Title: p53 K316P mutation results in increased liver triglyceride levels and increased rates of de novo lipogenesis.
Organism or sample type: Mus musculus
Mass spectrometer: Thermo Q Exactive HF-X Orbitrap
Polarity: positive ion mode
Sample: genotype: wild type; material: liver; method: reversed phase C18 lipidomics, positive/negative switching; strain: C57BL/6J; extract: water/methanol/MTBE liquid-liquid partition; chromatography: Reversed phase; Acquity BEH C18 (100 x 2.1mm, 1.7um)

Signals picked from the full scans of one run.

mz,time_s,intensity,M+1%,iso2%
1533.0674,611,1.2e7,-,-
1701.1162,611,1.1e7,100,-
848.6127,611,2.7e6,-,-
338.3414,611,1.8e6,-,-
719.5771,612,6.2e6,-,-
1654.2150,612,4.8e6,111,-
1616.1632,613,2.4e7,88,-
641.5492,613,2.1e7,45,-
1642.1767,613,1.6e7,63,-
1640.1603,613,7.4e6,122,-
1724.1822,613,6.3e6,-,-
1626.1518,615,9.7e6,99,-
742.5735,615,9.5e6,55,-
208.7748,615,6.1e6,-,-
1666.1782,615,4.3e6,-,-
1690.1822,616,1.1e7,120,80
788.5442,616,8.0e6,48,-
218.6797,616,6.7e6,-,-
1598.1121,616,5.1e6,117,-
1624.1322,616,3.7e6,-,-
1545.1678,617,1.7e7,64,-
872.5581,617,1.5e7,54,30
1184.8379,617,3.4e6,-,-
1614.1451,617,2.2e6,-,-
711.5659,619,2.6e7,39,-
570.5471,619,2.2e7,33,-
1588.1343,619,1.9e7,91,62
1492.0707,619,1.8e7,79,-
1584.1324,619,1.7e7,105,57
1466.0559,619,1.3e7,101,48
1522.0867,619,7.0e6,116,-
886.6312,619,5.2e6,-,-
639.5337,619,5.2e6,-,-
797.5080,619,4.8e6,-,-
1564.1355,619,4.7e6,88,-
1490.0575,619,4.2e6,88,-
1454.8758,619,2.9e6,138,-
1514.1267,619,2.0e6,-,-
1448.0500,620,2.6e7,82,-
361.2738,620,2.3e7,26,-
746.5109,620,2.2e7,32,-
1478.0589,620,2.0e7,109,-
1474.0654,620,1.9e7,103,48
364.2611,620,1.7e7,-,-
776.5590,620,1.6e7,51,-
609.5250,620,1.6e7,47,-
1504.0733,620,9.8e6,95,62
1534.1193,620,8.7e6,96,-
1536.0870,620,8.4e6,-,-
1500.0822,620,6.5e6,-,-
484.2826,620,6.0e6,-,-
1581.0875,620,5.6e6,-,-
1482.0848,620,5.5e6,-,-
266.2843,620,5.2e6,-,-
330.2791,620,3.0e6,-,-
703.5754,620,2.9e6,-,-
874.7849,620,2.9e6,-,-
242.2841,621,2.8e7,17,-
780.5531,621,2.0e7,54,-
863.6331,621,1.6e7,28,-
776.5203,621,8.6e6,-,-
780.6330,621,5.3e6,-,-
387.2895,621,4.6e6,-,-
826.5586,621,2.8e6,-,-
668.6193,621,2.4e6,-,-
733.5535,621,2.3e6,-,-
279.0931,621,2.2e6,-,-
1476.8537,621,2.2e6,-,-
655.5665,623,2.6e7,45,-
822.6001,623,2.5e7,54,-
1342.9286,623,2.0e7,102,-
667.5295,623,2.0e7,-,-
680.4787,623,1.7e7,36,-
723.5111,623,1.7e7,-,-
858.5916,623,1.6e7,-,-
684.5558,623,1.5e7,40,-
689.5115,623,1.4e7,-,-
685.4357,623,1.4e7,-,-
439.2035,623,1.2e7,-,-
587.4650,623,8.4e6,-,-
368.4252,623,8.3e6,30,-
624.5076,623,5.6e6,-,-
1090.7595,623,5.0e6,-,-
327.0780,623,4.8e6,-,-
839.5640,623,4.1e6,-,-
240.2320,623,3.0e6,-,-
805.5541,623,2.8e6,-,-
1185.8422,623,2.8e6,-,-
844.5805,623,2.3e6,-,-
522.5980,623,2.0e6,-,-
296.2947,623,1.4e6,-,-
282.2789,623,1.4e6,-,-
313.2735,623,1.4e6,-,-
547.4722,624,1.4e7,35,-
268.2636,624,1.7e6,-,-
677.5501,625,2.7e7,54,-
1569.1720,625,2.7e7,-,-
756.5494,625,2.6e7,38,-
608.5250,625,1.9e7,-,-
1610.1103,625,1.8e7,87,-
1518.1577,625,1.6e7,81,-
311.2580,625,1.3e7,-,-
1626.1514,625,1.1e7,89,-
591.4989,625,8.3e6,-,-
1567.1568,625,5.6e6,-,-
1625.1218,625,5.3e6,-,-
1628.1656,626,2.0e7,77,-
1608.2011,626,1.4e7,-,-
730.5388,626,7.1e6,-,-
589.5189,628,4.6e6,-,-
218.6738,629,9.6e6,-,-
202.7744,629,4.4e6,-,-
804.6622,629,3.7e6,-,-
816.6062,630,4.5e6,-,-
520.5090,633,2.0e7,-,-
1642.1796,633,1.0e7,110,-
496.3401,633,5.0e6,-,-
818.6067,634,2.8e7,-,-
550.6284,634,1.6e7,40,-
770.6045,634,9.3e6,-,-
655.5661,635,2.3e7,41,-
783.6378,635,1.6e7,59,-
796.5794,635,1.4e7,-,-
1583.1797,635,1.3e7,-,-
757.6234,635,1.1e7,-,-
794.6063,635,6.8e6,-,-
1634.2164,637,1.5e7,97,57
824.5553,637,1.1e7,67,-
1585.1963,637,5.6e6,-,-
780.9238,637,3.5e6,-,-
524.3709,638,9.1e6,-,-
605.5516,638,3.8e6,-,-
218.6776,639,1.1e7,-,-
1504.1311,639,7.9e6,70,-
1578.1446,640,2.3e7,104,-
330.2789,642,2.0e7,27,-
310.3102,642,1.0e7,-,-
361.2736,642,5.7e6,-,-
1528.1311,643,1.3e7,94,-
806.5101,643,8.1e6,-,-
482.3243,643,4.7e6,-,-
385.2737,644,2.4e7,31,-
339.2893,644,2.3e7,-,-
1558.0734,644,2.2e7,117,-
1604.1619,644,2.0e7,105,75
623.5031,644,1.6e7,42,-
791.6144,644,1.6e7,-,-
311.2368,644,1.1e7,-,-
649.5190,644,6.7e6,-,-
1503.1238,644,3.8e6,-,-
282.2792,646,2.5e7,22,-
1603.1352,646,7.3e6,-,-
1576.1198,646,6.3e6,-,-
281.2952,646,5.6e6,-,-
858.5967,646,4.6e6,-,-
850.5727,647,1.4e7,63,22
1646.2116,647,7.9e6,101,-
1589.1743,648,1.1e7,69,37
1607.2084,648,8.9e6,69,38
665.5506,648,8.3e6,64,-
1618.1811,648,4.8e6,110,-
798.5410,648,3.7e6,-,-
392.2923,648,2.3e6,-,-
1586.2154,650,2.2e7,96,-
306.2791,650,1.3e7,-,-
1564.1593,650,9.8e6,92,59
1502.1158,650,3.6e6,-,-
587.5042,650,3.3e6,-,-
1568.1656,651,2.2e7,100,-
1510.0833,651,2.2e7,90,-
850.6294,651,1.4e7,69,-
1610.2164,651,1.3e7,113,-
611.5403,651,1.2e7,39,-
782.5113,651,9.1e6,-,-
1518.1498,651,9.0e6,86,-
1544.1733,651,8.1e6,83,-
723.4947,651,4.6e6,-,-
1462.0860,651,4.6e6,-,-
1634.2199,651,4.1e6,80,-
845.6731,651,2.3e6,-,-
771.6382,652,2.4e7,-,-
1526.1183,652,1.8e7,88,-
846.5971,652,1.5e7,36,-
1534.0853,652,1.3e7,76,-
764.6146,652,7.3e6,-,-
657.5821,652,4.8e6,-,-
836.5450,652,2.9e6,-,-
1550.1166,654,9.1e6,87,-
829.6785,654,4.1e6,-,-
768.5882,655,2.6e7,49,-
1534.1959,655,6.0e6,-,-
798.6590,655,5.9e6,-,-
848.5560,655,2.0e6,-,-
742.5721,656,2.5e7,50,-
1504.8880,656,1.8e7,86,43
848.6540,656,1.5e7,51,-
832.5841,656,1.4e7,49,-
780.5881,656,1.2e7,51,-
818.6030,656,1.0e7,-,-
1583.2009,656,9.0e6,-,-
